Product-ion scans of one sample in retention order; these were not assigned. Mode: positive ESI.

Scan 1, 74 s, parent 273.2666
```text
[109.072,0.020]
[111.133,0.024]
[129.014,0.016]
[135.057,0.025]
[139.129,0.026]
[144.039,0.036]
[147.071,0.019]
[165.077,0.050]
[167.049,0.147]
[168.055,0.022]
[193.092,0.028]
[208.110,0.011]
[215.036,0.086]
[228.134,0.015]
[229.023,1.000]
[230.054,0.069]
[245.130,0.010]
[253.818,0.012]
[254.137,0.020]
[255.086,0.108]
[256.042,0.015]
[257.098,0.067]
```

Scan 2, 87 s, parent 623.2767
```text
[450.904,0.067]
[465.987,0.192]
[467.997,0.074]
[486.111,0.111]
[494.974,1.000]
[495.973,0.563]
[496.911,0.102]
[516.043,0.093]
[516.965,0.068]
[558.938,0.086]
[559.994,0.064]
[570.809,0.096]
[571.166,0.149]
[571.664,0.174]
[572.038,0.110]
[577.056,0.068]
[578.956,0.074]
[592.020,0.794]
[592.986,0.121]
[603.922,0.142]
[604.946,0.078]
[606.040,0.114]
```

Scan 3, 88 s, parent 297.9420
```text
[116.104,0.016]
[120.052,0.015]
[148.030,0.017]
[153.056,0.030]
[180.056,0.410]
[181.052,0.037]
[182.072,0.028]
[185.999,0.013]
[262.029,0.022]
[270.196,0.031]
[278.034,0.047]
[279.348,0.105]
[280.040,1.000]
[281.009,0.114]
```

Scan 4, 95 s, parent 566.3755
```text
[447.069,0.128]
[449.977,0.095]
[450.982,0.880]
[451.973,0.288]
[474.958,0.179]
[476.007,0.107]
[486.016,0.414]
[486.986,0.255]
[489.979,0.283]
[491.013,1.000]
[492.036,0.269]
[504.059,0.088]
[504.996,0.833]
[505.989,0.313]
[508.007,0.633]
[508.955,0.205]
[514.984,0.291]
[529.995,0.305]
[531.012,0.145]
[548.001,0.850]
[548.998,0.570]
[550.030,0.116]
```

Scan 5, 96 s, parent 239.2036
```text
[137.092,0.024]
[165.104,0.359]
[166.072,0.027]
[179.084,0.579]
[180.077,0.070]
[193.042,0.588]
[194.060,0.067]
[195.067,0.333]
[196.010,0.035]
[219.055,0.012]
[221.048,1.000]
[222.017,0.088]
```

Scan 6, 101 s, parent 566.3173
```text
[449.959,0.094]
[450.989,0.840]
[452.006,0.217]
[474.979,0.371]
[475.986,0.112]
[485.948,0.383]
[486.088,0.097]
[487.020,0.204]
[489.991,0.364]
[491.021,1.000]
[492.016,0.226]
[502.982,0.188]
[503.972,0.115]
[505.015,0.753]
[506.041,0.150]
[507.990,0.565]
[509.045,0.232]
[515.017,0.355]
[529.955,0.269]
[531.042,0.090]
[548.021,0.794]
[548.969,0.365]
```

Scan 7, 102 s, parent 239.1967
```text
[137.142,0.034]
[165.087,0.331]
[166.097,0.028]
[179.053,0.477]
[180.044,0.058]
[193.082,0.511]
[194.097,0.060]
[195.030,0.448]
[196.034,0.031]
[220.100,0.013]
[221.059,1.000]
[222.035,0.093]
```

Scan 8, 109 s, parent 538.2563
```text
[369.981,0.088]
[402.050,0.076]
[403.068,0.091]
[407.989,1.000]
[409.045,0.445]
[434.030,0.128]
[437.061,0.071]
[449.006,0.057]
[450.063,0.097]
[450.974,0.302]
[452.011,0.468]
[452.499,0.101]
[453.042,0.517]
[454.103,0.110]
[476.023,0.110]
[479.089,0.432]
[480.009,0.203]
[481.026,0.093]
[493.024,0.113]
[494.046,0.283]
[495.009,0.056]
[519.982,0.066]
```

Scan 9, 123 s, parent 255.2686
```text
[165.051,0.014]
[167.048,0.067]
[192.211,0.010]
[193.015,1.000]
[194.028,0.078]
[195.091,0.023]
[209.048,0.011]
[211.011,0.486]
[211.997,0.036]
[213.077,0.014]
[237.035,0.103]
```

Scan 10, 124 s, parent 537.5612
```text
[327.002,0.030]
[367.968,0.030]
[369.060,0.033]
[369.980,0.067]
[395.042,0.039]
[409.035,0.205]
[410.103,0.057]
[433.026,0.052]
[434.022,0.050]
[448.081,0.026]
[449.049,0.037]
[450.033,0.511]
[450.986,1.000]
[452.021,0.386]
[452.998,0.380]
[461.975,0.029]
[475.970,0.045]
[478.928,0.046]
[480.022,0.035]
[492.022,0.072]
[492.983,0.103]
[494.068,0.062]
```

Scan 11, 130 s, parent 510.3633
```text
[229.056,0.089]
[282.980,0.123]
[323.053,0.095]
[338.039,0.099]
[339.015,0.343]
[342.016,0.177]
[365.040,0.094]
[380.037,0.625]
[381.018,0.321]
[391.049,0.101]
[406.027,0.396]
[407.046,0.157]
[409.044,0.270]
[423.007,0.097]
[424.072,0.797]
[425.024,1.000]
[426.014,0.176]
[447.959,0.105]
[464.077,0.120]
[465.987,0.204]
[491.992,0.428]
[493.012,0.090]
```

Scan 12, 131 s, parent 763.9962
```text
[342.010,0.032]
[367.971,0.053]
[380.072,0.054]
[406.045,0.044]
[409.011,0.037]
[424.072,0.039]
[432.019,0.030]
[448.064,0.052]
[450.020,0.189]
[451.054,0.035]
[462.045,0.048]
[473.998,0.029]
[478.987,0.055]
[492.014,0.216]
[508.154,0.036]
[510.039,0.581]
[511.037,0.112]
[534.004,0.109]
[535.985,1.000]
[536.985,0.163]
[555.235,0.040]
[557.630,0.035]
```

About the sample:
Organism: Fungi
Mass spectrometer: amaZon X
Preparation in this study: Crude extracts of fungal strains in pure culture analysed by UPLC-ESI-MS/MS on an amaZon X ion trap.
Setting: root endosphere isolate
Method: UPLC-ESI-MS/MS, amaZon X
Material: crude extract of pure fungal culture
Project: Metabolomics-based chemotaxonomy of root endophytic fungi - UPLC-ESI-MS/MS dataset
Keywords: Endophytes, Fungi
